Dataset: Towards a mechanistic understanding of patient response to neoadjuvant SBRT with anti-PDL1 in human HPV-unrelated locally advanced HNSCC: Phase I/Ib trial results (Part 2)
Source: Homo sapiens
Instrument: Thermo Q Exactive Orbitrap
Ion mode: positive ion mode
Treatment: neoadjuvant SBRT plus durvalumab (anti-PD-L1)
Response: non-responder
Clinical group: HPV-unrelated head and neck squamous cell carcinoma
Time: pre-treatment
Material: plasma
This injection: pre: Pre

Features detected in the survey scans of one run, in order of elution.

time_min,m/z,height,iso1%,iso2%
0.88,469.999,1.7e5,28,-
0.88,125.023,1.6e5,-,-
0.88,96.044,1.6e5,-,-
0.88,171.029,1.6e5,-,-
0.88,631.007,1.5e5,-,-
0.88,143.034,1.4e5,-,-
0.88,229.155,1.3e5,-,-
0.88,446.004,1.3e5,-,-
0.88,192.068,1.2e5,-,-
0.88,115.086,1.1e5,-,-
0.88,152.034,1.1e5,-,-
0.88,180.029,1.1e5,-,-
0.88,119.049,8.4e4,-,-
0.88,459.954,8.4e4,-,-
0.88,654.989,7.9e4,-,-
0.88,599.057,7.8e4,-,-
0.88,189.039,7.7e4,-,-
0.88,235.071,7.5e4,-,-
0.88,199.042,7.2e4,-,-
0.88,446.974,6.3e4,-,-
0.88,535.949,5.7e4,-,-
0.88,322.076,5.4e4,-,-
0.88,538.036,5.0e4,-,-
0.88,245.980,4.2e4,-,-
0.88,354.012,4.1e4,-,-
0.88,154.518,4.0e4,-,-
0.88,179.093,3.8e4,-,-
0.88,188.128,3.5e4,-,-
0.88,338.985,3.3e4,-,-
0.88,85.028,3.2e4,-,-
0.88,634.006,2.8e5,38,-
0.88,123.044,2.2e5,-,-
0.88,212.008,2.0e5,-,-
0.88,433.978,1.9e5,21,-
0.88,305.967,1.7e5,-,-
0.88,427.981,1.3e5,-,-
0.88,426.982,1.3e5,-,-
0.88,451.988,1.2e5,-,-
0.88,629.998,8.8e4,-,-
0.88,374.108,7.3e4,-,-
0.88,232.521,5.7e4,-,-
0.88,188.055,5.5e4,-,-
0.88,702.888,5.3e4,-,-
0.88,538.957,4.8e4,-,-
0.88,807.060,4.6e4,-,-
0.88,445.975,4.5e4,-,-
0.88,304.983,4.5e4,-,-
0.88,173.081,3.0e4,-,-
0.88,199.169,2.8e4,-,-
0.89,647.026,7.2e4,-,-
0.89,235.092,5.4e4,-,-
0.89,642.987,4.1e4,-,-
0.89,350.015,4.0e4,-,-
0.89,128.071,3.7e4,-,-
0.89,122.060,3.2e4,-,-
0.89,127.039,3.0e4,-,-
0.89,328.983,1.9e5,-,-
0.89,221.493,3.4e4,-,-
0.90,464.954,8.4e4,-,-
0.90,475.946,6.5e4,-,-
0.90,238.988,6.4e4,-,-
0.90,166.018,6.3e4,-,-
0.90,324.128,6.0e4,-,-
0.90,294.959,5.3e4,-,-
0.90,307.024,4.4e4,-,-
0.90,490.975,3.5e4,-,-
0.90,285.984,3.5e4,-,-
0.90,335.986,3.4e4,-,-
0.90,240.008,3.3e4,-,-
0.90,130.123,3.1e4,-,-
0.90,109.101,2.9e4,-,-
0.90,473.949,1.9e5,-,-
0.90,235.003,6.2e4,-,-
0.90,349.017,4.0e4,-,-
0.90,152.071,2.8e4,-,-
0.91,291.975,2.5e5,-,-
0.91,332.004,2.4e5,-,-
0.91,333.001,9.7e4,-,-
0.91,162.149,7.4e4,-,-
0.91,114.055,6.0e4,-,-
0.91,142.123,5.0e4,-,-
0.91,159.113,4.4e4,-,-
0.91,293.973,4.1e4,-,-
0.91,158.081,3.5e4,-,-
0.91,342.015,3.4e4,-,-
0.91,163.075,2.8e4,-,-
0.92,85.065,6.0e4,-,-
0.92,92.071,5.4e4,-,-
0.92,103.095,8.5e4,-,-
0.92,318.999,3.8e4,-,-
0.93,291.951,3.1e5,-,-
0.93,310.003,9.5e4,-,-
0.93,314.982,5.8e4,-,-
0.93,325.006,2.8e4,-,-
0.93,328.014,6.4e4,-,-
0.93,196.993,6.3e4,-,-
0.93,99.014,5.0e4,-,-
0.93,208.065,3.6e4,-,-
0.93,169.013,3.3e4,-,-
0.94,196.008,1.8e5,-,-
0.94,332.977,1.5e5,-,-
0.94,240.987,1.0e5,-,-
0.94,152.003,7.2e4,-,-
0.94,201.955,6.7e4,-,-
0.94,153.002,5.7e4,-,-
0.94,282.930,4.3e4,-,-
0.94,170.010,4.1e4,-,-
0.94,232.953,3.9e4,-,-
0.94,304.024,3.4e4,-,-
0.94,299.933,3.3e4,-,-
0.94,345.980,3.0e4,-,-
0.94,338.035,2.9e4,-,-
0.94,264.964,5.9e4,-,-
0.94,144.997,5.6e4,-,-
0.94,79.018,5.0e4,-,-
0.94,167.017,4.8e4,-,-
0.95,172.992,6.1e4,-,-
0.95,619.974,4.5e4,-,-
0.96,130.982,5.3e4,-,-
0.96,219.966,1.1e5,-,-
0.96,118.050,2.9e4,-,-
0.96,97.040,2.6e4,-,-
0.96,158.977,2.6e4,-,-
0.96,143.107,2.4e4,-,-
0.97,201.024,5.4e4,-,-
0.97,224.128,4.7e4,-,-
0.97,129.102,4.4e4,-,-
0.97,127.075,4.2e4,-,-
0.97,73.065,3.8e4,-,-
0.97,172.133,3.4e4,-,-
0.97,210.009,3.3e4,-,-
0.97,139.087,3.1e4,-,-
0.97,130.123,2.9e4,-,-
0.97,132.989,2.6e4,-,-
0.97,88.023,2.5e4,-,-
0.97,196.045,4.0e5,-,-
0.97,172.977,2.5e5,-,-
0.97,79.021,2.5e5,-,-
0.97,107.070,1.8e5,-,-
0.97,181.993,1.2e5,-,-
0.97,322.949,1.1e5,-,-
0.97,214.003,8.5e4,-,-
0.97,154.997,4.2e4,-,-
0.97,324.946,3.7e4,-,-
0.97,198.041,3.0e4,-,-
0.97,371.020,2.4e4,-,-
0.98,100.513,1.2e5,-,-
0.99,222.044,2.6e4,-,-
0.99,224.039,2.4e5,-,-
0.99,283.919,5.2e4,-,-
0.99,236.956,4.7e4,-,-
0.99,194.049,4.1e4,-,-
0.99,153.127,3.5e4,-,-
0.99,122.060,2.6e4,-,-
1.00,112.520,5.4e4,-,-
1.00,195.049,3.7e4,-,-
1.00,162.058,4.3e4,-,-
1.00,85.028,2.8e4,-,-
1.00,169.097,2.0e4,-,-
1.02,102.128,3.1e5,-,-
1.02,281.922,1.8e5,-,-
1.02,324.217,1.4e5,-,-
1.02,194.117,7.0e4,-,-
1.02,237.955,6.2e4,-,-
1.02,112.519,5.9e4,-,-
1.02,149.940,4.8e4,-,-
1.02,298.949,3.7e4,-,-
1.02,176.128,3.6e4,-,-
1.02,164.067,3.1e4,-,-
1.02,125.964,3.1e4,-,-
1.02,142.984,3.0e4,-,-
1.02,126.128,2.6e4,-,-
1.02,292.954,2.6e4,-,-
1.02,157.994,2.5e4,-,-
1.02,137.096,2.2e4,-,-
1.02,227.039,2.2e4,-,-
1.03,114.017,4.0e4,-,-
1.03,146.081,3.7e4,-,-
1.05,132.531,1.1e5,-,-
1.05,122.547,9.5e4,-,-
1.05,117.970,7.5e4,-,-
1.05,197.044,2.1e4,-,-
1.05,144.138,9.0e4,-,-
1.05,83.068,6.9e4,-,-
1.05,152.071,2.7e4,-,-
1.05,70.013,2.7e4,-,-
1.05,173.080,2.2e4,-,-
1.07,154.050,3.8e4,-,-
1.07,227.200,2.4e4,-,-
1.08,102.034,3.1e5,-,-
1.08,146.980,1.9e5,-,-
1.08,181.026,1.1e5,-,-
1.08,199.029,1.1e5,-,-
1.08,112.520,6.0e4,-,-
1.08,226.084,5.7e4,-,-
1.08,121.966,3.7e4,-,-
1.08,219.975,3.2e4,-,-
1.08,153.033,3.1e4,-,-
1.08,127.087,2.9e4,-,-
1.08,161.128,2.1e4,-,-
1.08,153.066,2.1e5,-,-
1.08,218.139,1.5e5,-,-
1.08,198.052,3.4e4,-,-
1.08,295.988,3.0e4,-,-
1.08,83.085,2.9e4,-,-
1.08,103.955,2.1e4,-,-
1.09,158.081,2.8e4,-,-
1.09,189.979,2.8e4,-,-
1.09,149.988,2.5e4,-,-
1.11,200.013,1.8e4,-,-
1.11,143.118,8.9e4,-,-
1.11,133.930,4.6e4,-,-
1.11,85.078,3.5e4,-,-
1.11,116.524,2.9e4,-,-
1.11,116.053,2.7e4,-,-
1.11,234.956,2.4e4,-,-
1.11,77.999,2.2e4,-,-
1.11,119.014,1.9e4,-,-
1.12,79.042,3.9e5,-,-
1.12,100.510,3.8e5,-,-
1.12,143.959,1.0e5,-,-
1.12,156.997,3.4e4,-,-
1.12,155.974,3.3e4,-,-
1.12,102.535,2.9e4,-,-
1.12,99.959,5.8e4,-,-
1.12,251.074,4.5e4,-,-
1.12,160.133,4.3e4,-,-
1.12,185.114,3.9e4,-,-
1.12,232.980,3.3e4,-,-
1.12,142.967,3.2e4,-,-
1.12,127.972,3.1e4,-,-
1.12,83.037,2.5e4,-,-
1.12,324.946,2.4e4,-,-
1.12,159.006,1.9e4,-,-
1.13,225.075,2.7e4,-,-
1.13,252.174,1.9e4,-,-
1.14,145.134,9.0e4,-,-
1.14,88.023,3.1e4,-,-
1.14,95.044,2.7e4,-,-
1.14,82.537,1.5e5,-,-
1.14,99.531,1.5e5,-,-
1.14,229.055,6.5e4,-,-
1.14,99.014,4.9e4,-,-
1.14,169.997,2.8e4,-,-
1.14,111.044,2.5e4,-,-
1.14,70.013,2.3e4,-,-
1.14,347.012,2.1e4,-,-
1.15,101.509,5.0e4,-,-
1.15,94.065,2.7e4,-,-
1.15,113.107,2.0e4,-,-
1.16,117.091,3.1e4,-,-
1.16,143.107,2.8e4,-,-
1.16,125.529,2.3e4,-,-
1.17,303.921,1.7e4,-,-
1.17,266.123,1.3e5,-,-
1.17,222.081,5.6e4,-,-
1.17,100.957,3.2e4,-,-
1.17,219.019,2.4e4,-,-
1.18,252.071,4.4e5,-,-
1.18,172.956,3.8e5,-,-
1.18,177.952,1.9e5,-,-
1.18,215.983,1.8e5,-,-
1.18,201.008,1.6e5,-,-
1.18,218.978,1.3e5,-,-
1.18,213.983,1.1e5,-,-
1.18,132.957,1.0e5,-,-
1.18,186.987,8.6e4,-,-
1.18,174.953,8.1e4,-,-
1.18,178.949,7.5e4,-,-
1.18,112.520,7.1e4,-,-
1.18,100.967,6.4e4,-,-
1.18,127.123,6.1e4,-,-
1.18,131.930,5.5e4,-,-
1.18,134.928,4.9e4,-,-
1.18,486.864,4.8e4,-,-
1.18,381.986,4.8e4,-,-
1.18,208.191,4.6e4,-,-
1.18,226.073,4.2e4,-,-
1.18,94.545,3.3e4,-,-
1.18,266.086,3.2e4,-,-
1.18,224.988,3.0e4,-,-
1.18,77.999,2.9e4,-,-
1.18,157.084,2.9e4,-,-
1.18,151.075,2.8e4,-,-
1.18,219.976,2.8e4,-,-
1.18,157.097,2.7e4,-,-
1.18,160.097,2.6e4,-,-
1.18,181.122,2.5e4,-,-
1.18,325.220,2.5e4,-,-
1.18,227.200,2.3e4,-,-
1.18,110.009,2.2e4,-,-
1.20,254.067,3.3e4,-,-
1.20,115.954,2.6e4,-,-
1.20,155.991,2.4e4,-,-
1.20,503.891,2.4e4,-,-
1.20,149.988,2.2e4,-,-
1.20,216.981,3.9e5,-,-
1.20,174.957,3.7e5,-,-
1.20,167.013,3.1e5,-,-
1.20,104.107,3.0e5,-,-
1.20,151.035,2.0e5,-,-
1.20,125.986,1.8e5,-,-
1.20,176.953,1.6e5,-,-
1.20,226.012,1.5e5,-,-
1.20,171.034,1.1e5,-,-
1.20,244.154,9.3e4,-,-
1.20,242.034,6.8e4,-,-
1.20,180.990,6.3e4,-,-
1.20,87.055,6.0e4,-,-
1.20,250.075,5.6e4,-,-
1.20,125.972,4.9e4,-,-
1.20,223.080,4.7e4,-,-
1.20,193.965,4.6e4,-,-
1.20,128.019,4.2e4,-,-
1.20,127.075,4.0e4,-,-
1.20,156.981,3.0e4,-,-
1.20,182.022,2.9e4,-,-
1.20,126.091,2.9e4,-,-
1.20,205.045,2.8e4,-,-
1.20,116.082,2.7e4,-,-
1.20,250.147,2.4e4,-,-
1.20,371.019,2.4e4,-,-
1.20,329.005,2.2e4,-,-
1.20,161.128,2.2e4,-,-
1.20,164.067,2.1e4,-,-
1.20,137.096,2.1e4,-,-
1.21,217.979,9.6e4,-,-
1.21,154.967,7.8e4,-,-
1.21,145.954,4.1e4,-,-
1.21,83.536,2.7e4,-,-
1.21,201.976,2.1e4,-,-
1.22,225.080,4.0e4,-,-
1.22,253.074,3.3e4,-,-
1.22,133.097,2.9e4,-,-
1.23,235.169,2.0e4,-,-
1.23,91.054,1.7e4,-,-
1.23,99.014,5.0e4,-,-
1.23,78.999,2.6e4,-,-
1.26,99.014,5.3e4,-,-
1.27,110.522,6.4e4,-,-
1.27,140.082,4.6e4,-,-
1.27,138.480,2.5e4,-,-
1.27,94.546,2.3e4,-,-
1.27,130.982,2.0e4,-,-
1.27,156.077,1.7e4,-,-
1.27,158.003,4.4e5,-,-
1.27,533.937,4.1e5,-,-
1.27,141.959,3.8e5,-,-
1.27,115.964,3.7e5,-,-
1.27,144.957,3.4e5,-,-
1.27,130.008,2.7e5,-,-
1.27,200.972,2.7e5,6,-
1.27,162.967,2.6e5,-,-
1.27,75.055,2.5e5,-,-
1.27,120.024,2.0e5,-,-
1.27,87.092,2.0e5,-,-
1.27,346.009,2.0e5,-,-
1.27,159.969,1.5e5,-,-
1.27,148.018,1.4e5,-,-
1.27,210.024,1.4e5,-,-
1.27,126.103,1.1e5,-,-
1.27,88.039,9.8e4,-,-
1.27,98.071,7.9e4,-,-
1.27,152.939,7.0e4,-,-
1.27,99.055,7.0e4,-,-
1.27,133.975,6.2e4,-,-
1.27,103.087,5.9e4,-,-
1.27,183.989,5.1e4,-,-
1.27,109.022,5.0e4,-,-
1.27,181.033,4.0e4,-,-
1.27,183.029,3.1e4,-,-
1.27,331.915,3.0e4,-,-
1.27,91.050,3.0e4,-,-
1.27,170.961,2.9e4,-,-
1.27,155.070,2.7e4,-,-
1.27,132.066,2.6e4,-,-
1.27,97.040,2.5e4,-,-
1.27,113.107,2.4e4,-,-
1.27,112.076,2.4e4,-,-
1.27,303.921,2.3e4,-,-
1.27,214.988,2.1e4,-,-
1.28,126.972,2.8e5,-,-
1.28,134.972,1.8e5,-,-
1.28,194.096,3.7e4,-,-
1.28,184.026,3.3e4,-,-
1.28,127.967,3.0e4,-,-
1.28,193.989,2.8e4,-,-
1.28,142.984,2.3e4,-,-
1.28,313.998,2.3e4,-,-
1.28,196.008,2.3e4,-,-
1.28,181.122,2.0e4,-,-
1.28,209.153,2.0e4,-,-
1.28,187.008,2.0e4,-,-
1.28,172.018,1.8e4,-,-
1.28,154.936,1.7e4,-,-
1.28,179.093,4.4e4,-,-
1.28,259.069,2.4e4,-,-
1.28,241.216,2.1e4,-,-
1.30,70.029,6.0e4,-,-
1.30,109.515,8.1e4,-,-
